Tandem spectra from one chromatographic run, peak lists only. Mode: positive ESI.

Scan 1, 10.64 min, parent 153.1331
[
96.0724/0.12
98.0756/0.07
111.0860/0.04
125.1013/0.05
153.1333/1.00
]

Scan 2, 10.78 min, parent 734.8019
[
90.9677/0.09
158.9587/0.34
184.0690/0.41
200.9504/0.05
226.9488/1.00
294.9380/0.04
362.9225/0.07
430.9130/0.05
]

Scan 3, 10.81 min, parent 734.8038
[
90.9688/0.06
158.9594/0.28
184.0697/0.41
200.9478/0.06
226.9486/1.00
362.9255/0.10
]

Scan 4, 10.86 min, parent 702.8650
[
90.9685/0.10
158.9585/0.24
200.9494/0.08
226.9495/1.00
294.9382/0.06
362.9272/0.16
430.9106/0.05
]

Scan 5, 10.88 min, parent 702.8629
[
90.9677/0.10
158.9588/0.29
200.9477/0.06
226.9487/1.00
227.9496/0.05
362.9273/0.11
430.9094/0.06
]

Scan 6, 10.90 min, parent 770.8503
[
158.9587/0.13
184.0691/0.05
200.9482/0.06
226.9488/1.00
227.9507/0.04
294.9395/0.06
362.9260/0.23
430.9149/0.11
]

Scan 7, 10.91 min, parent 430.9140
[
90.9676/1.00
158.9587/0.99
159.9618/0.05
226.9487/0.48
]

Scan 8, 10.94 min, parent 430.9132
[
90.9677/0.82
158.9590/1.00
184.8847/0.06
226.9487/0.38
]

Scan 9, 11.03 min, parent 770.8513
[
90.9687/0.04
158.9600/0.18
200.9486/0.06
226.9493/1.00
294.9381/0.04
362.9255/0.18
430.9166/0.10
]

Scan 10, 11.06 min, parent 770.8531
[
158.9595/0.18
226.9490/1.00
227.9519/0.06
294.9389/0.05
362.9239/0.23
430.9141/0.11
]

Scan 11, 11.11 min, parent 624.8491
[
90.9684/0.04
158.9599/0.06
216.9204/0.10
226.9480/0.17
477.9868/0.05
540.0067/0.11
558.0175/0.05
622.0282/1.00
623.0311/0.20
]

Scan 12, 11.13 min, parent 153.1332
[
96.0714/0.12
98.0779/0.04
125.0998/0.14
153.1334/1.00
]

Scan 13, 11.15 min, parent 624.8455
[
158.9577/0.05
216.9195/0.09
226.9485/0.14
477.9887/0.05
540.0052/0.11
558.0172/0.04
622.0276/1.00
623.0296/0.17
]

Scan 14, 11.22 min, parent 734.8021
[
90.9675/0.05
158.9593/0.23
184.0693/0.23
226.9488/1.00
294.9384/0.06
362.9268/0.16
]

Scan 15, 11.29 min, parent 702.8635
[
90.9676/0.07
158.9588/0.25
226.9486/1.00
294.9391/0.05
362.9256/0.12
430.9120/0.06
]

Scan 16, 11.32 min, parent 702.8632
[
90.9683/0.06
158.9595/0.22
226.9486/1.00
294.9379/0.06
362.9244/0.13
430.9133/0.05
]

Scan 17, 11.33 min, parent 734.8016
[
90.9675/0.06
158.9590/0.25
184.0677/0.15
216.9195/0.04
226.9485/1.00
294.9366/0.04
362.9240/0.13
430.9147/0.05
]

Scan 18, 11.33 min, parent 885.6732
[
158.9595/0.13
200.9500/0.09
205.0423/0.03
216.9189/0.10
226.9489/0.57
237.1120/0.03
243.9422/0.03
270.9730/0.07
336.9236/0.04
352.8994/0.04
362.9263/0.15
404.9116/0.04
406.9537/0.03
420.8869/0.05
430.9121/0.10
556.8698/0.03
566.8910/0.03
885.6735/1.00
]

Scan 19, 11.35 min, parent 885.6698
[
90.9680/0.09
134.9986/0.05
158.9590/0.32
200.9472/0.09
226.9495/0.71
270.9801/0.11
294.9400/0.05
352.8979/0.05
362.9231/0.15
420.8833/0.06
430.9172/0.12
488.8713/0.04
498.8951/0.05
885.6728/1.00
]

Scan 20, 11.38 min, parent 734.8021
[
90.9673/0.07
158.9596/0.27
184.0699/0.12
226.9488/1.00
294.9367/0.04
362.9276/0.14
430.9119/0.09
]

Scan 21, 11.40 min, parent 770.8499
[
158.9591/0.19
226.9484/1.00
227.9529/0.04
294.9368/0.07
362.9260/0.20
430.9134/0.12
]

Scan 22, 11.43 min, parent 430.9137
[
90.9676/1.00
158.9589/0.99
226.9497/0.46
]

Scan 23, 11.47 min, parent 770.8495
[
90.9678/0.05
158.9596/0.18
226.9484/1.00
294.9378/0.05
362.9253/0.23
430.9127/0.12
]

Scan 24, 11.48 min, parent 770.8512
[
90.9669/0.06
158.9586/0.21
226.9487/1.00
227.9520/0.04
294.9353/0.07
362.9264/0.22
430.9132/0.14
]

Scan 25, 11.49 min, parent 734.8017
[
90.9663/0.07
158.9590/0.26
184.0699/0.14
200.9496/0.05
226.9487/1.00
227.9527/0.05
294.9370/0.09
362.9259/0.16
430.9118/0.07
]

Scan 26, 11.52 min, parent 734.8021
[
90.9683/0.09
158.9598/0.21
184.0694/0.07
226.9490/1.00
227.9541/0.04
294.9391/0.05
362.9261/0.11
430.9121/0.11
]

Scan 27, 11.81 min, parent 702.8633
[
90.9675/0.05
158.9590/0.25
226.9489/1.00
294.9361/0.05
362.9250/0.14
430.9165/0.06
]

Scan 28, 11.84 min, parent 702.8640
[
90.9678/0.08
158.9592/0.27
226.9490/1.00
294.9380/0.06
362.9265/0.15
430.9163/0.05
]

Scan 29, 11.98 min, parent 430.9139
[
90.9677/0.90
158.9588/1.00
226.9486/0.36
]

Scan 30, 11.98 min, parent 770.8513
[
90.9672/0.05
158.9586/0.14
226.9489/1.00
294.9368/0.05
362.9256/0.23
430.9147/0.12
]

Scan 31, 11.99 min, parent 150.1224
[
96.0711/0.28
98.0761/0.25
107.0646/1.00
122.0908/0.60
125.1006/0.82
150.1231/0.39
]

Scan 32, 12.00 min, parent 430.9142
[
90.9676/0.82
158.9592/1.00
159.9604/0.04
226.9489/0.42
]

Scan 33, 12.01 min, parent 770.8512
[
90.9676/0.05
158.9597/0.17
226.9492/1.00
227.9530/0.04
294.9373/0.08
362.9263/0.26
430.9128/0.18
]

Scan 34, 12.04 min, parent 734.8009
[
90.9678/0.11
158.9600/0.29
184.0703/0.11
226.9488/1.00
227.9517/0.07
294.9371/0.07
362.9253/0.23
430.9155/0.08
]

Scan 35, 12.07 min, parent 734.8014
[
90.9677/0.06
158.9593/0.30
184.0695/0.06
226.9485/1.00
227.9531/0.04
294.9380/0.07
362.9247/0.16
430.9123/0.07
]

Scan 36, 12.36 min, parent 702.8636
[
90.9676/0.08
158.9590/0.29
226.9490/1.00
227.9507/0.05
294.9384/0.05
362.9266/0.13
430.9142/0.05
]

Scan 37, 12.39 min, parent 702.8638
[
158.9585/0.17
226.9484/1.00
294.9363/0.05
362.9252/0.10
430.9141/0.04
]

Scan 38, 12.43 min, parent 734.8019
[
90.9681/0.07
158.9588/0.11
184.0697/1.00
185.0724/0.07
200.9492/0.04
226.9487/0.53
362.9244/0.06
]

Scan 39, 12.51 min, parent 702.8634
[
90.9677/0.07
158.9591/0.23
226.9491/1.00
294.9376/0.04
362.9253/0.16
430.9135/0.08
]

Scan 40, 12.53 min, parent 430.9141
[
90.9677/0.77
158.9590/1.00
226.9487/0.37
]

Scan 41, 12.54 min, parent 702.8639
[
90.9677/0.05
158.9589/0.21
226.9492/1.00
294.9386/0.05
362.9263/0.14
430.9156/0.05
]

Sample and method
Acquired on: maXis
Sample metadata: run type: blank
Project: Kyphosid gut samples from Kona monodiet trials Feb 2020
